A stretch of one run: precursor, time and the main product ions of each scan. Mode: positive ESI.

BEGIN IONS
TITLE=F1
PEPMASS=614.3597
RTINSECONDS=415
612.341 45
612.299 23
611.335 100
611.006 34
566.798 28
464.729 23
336.123 22
240.113 30
232.130 35
221.135 24
189.044 22
177.113 40
166.100 36
144.077 52
133.086 97
124.082 34
89.060 79
73.029 45
END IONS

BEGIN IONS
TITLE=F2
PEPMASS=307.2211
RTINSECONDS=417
171.015 19
155.020 12
153.004 36
139.028 6
139.004 7
138.010 16
137.009 55
123.011 7
122.990 6
122.015 20
121.014 100
118.998 29
111.081 5
104.983 8
END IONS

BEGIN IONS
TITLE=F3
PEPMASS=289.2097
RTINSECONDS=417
172.015 8
171.016 29
155.019 7
154.008 7
153.004 34
138.989 5
138.007 7
137.009 73
123.994 3
123.010 5
122.993 12
122.014 15
121.014 100
119.999 6
118.998 38
106.979 8
104.984 13
75.027 8
END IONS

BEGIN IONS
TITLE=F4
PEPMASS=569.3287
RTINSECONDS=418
567.298 58
507.288 30
502.975 30
480.057 28
451.151 28
391.159 29
309.160 31
291.201 31
215.059 27
177.111 100
144.077 76
102.070 59
89.060 83
73.030 33
END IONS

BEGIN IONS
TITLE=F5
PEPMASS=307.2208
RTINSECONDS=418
239.114 4
205.120 4
193.087 5
171.014 17
157.002 9
153.005 24
139.021 5
139.003 7
138.988 8
138.010 9
137.009 69
123.010 10
122.015 12
121.015 100
118.997 14
104.983 14
84.960 5
76.026 5
END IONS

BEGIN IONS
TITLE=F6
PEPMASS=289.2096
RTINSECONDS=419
171.016 9
157.001 5
156.018 4
155.019 17
153.004 40
139.007 7
138.989 8
138.008 7
137.009 67
132.960 3
123.012 6
122.994 8
122.013 11
121.014 100
120.000 5
118.999 38
104.984 18
75.026 6
END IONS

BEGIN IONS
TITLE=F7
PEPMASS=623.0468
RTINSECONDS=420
559.021 6
558.019 30
541.005 16
540.005 100
478.991 6
477.991 36
475.996 17
457.980 6
455.989 19
415.971 14
413.976 12
395.965 5
393.972 14
351.958 6
331.955 10
289.943 5
133.088 5
END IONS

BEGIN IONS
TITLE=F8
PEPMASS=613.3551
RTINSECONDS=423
611.338 67
610.349 100
609.339 26
569.322 27
419.217 22
393.179 23
177.115 65
168.108 30
166.092 28
146.096 37
146.069 23
144.078 35
133.086 82
124.081 71
102.068 69
89.059 69
87.046 41
73.028 42
END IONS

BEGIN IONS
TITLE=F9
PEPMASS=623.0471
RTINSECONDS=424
559.022 5
558.016 39
541.009 14
540.006 100
477.991 34
476.997 5
475.994 21
457.982 8
455.990 16
415.975 15
413.981 15
393.972 15
353.957 6
351.964 5
331.954 7
289.947 8
89.060 8
END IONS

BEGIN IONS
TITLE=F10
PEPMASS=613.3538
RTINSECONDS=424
611.350 60
610.997 28
610.345 100
582.329 28
243.122 30
233.073 28
221.139 26
199.091 29
188.107 25
177.114 65
146.094 26
144.079 70
134.087 33
133.088 40
124.082 44
113.061 26
102.068 70
89.060 92
END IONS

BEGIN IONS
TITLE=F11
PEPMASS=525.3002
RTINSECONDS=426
523.278 100
522.602 46
522.106 34
494.266 34
363.174 45
228.229 32
221.140 31
197.093 32
152.056 35
89.059 89
84.961 30
73.028 37
END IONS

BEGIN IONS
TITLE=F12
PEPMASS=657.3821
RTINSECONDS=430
655.851 31
655.358 35
626.354 23
479.241 19
331.173 19
221.144 21
212.138 19
188.106 24
177.115 27
166.094 42
155.101 20
144.078 20
133.087 100
124.084 35
102.068 85
89.061 65
87.046 27
73.030 56
END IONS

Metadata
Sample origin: Homo sapiens
Mass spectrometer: maXis
Material: standard mix
Run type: standard
Dataset: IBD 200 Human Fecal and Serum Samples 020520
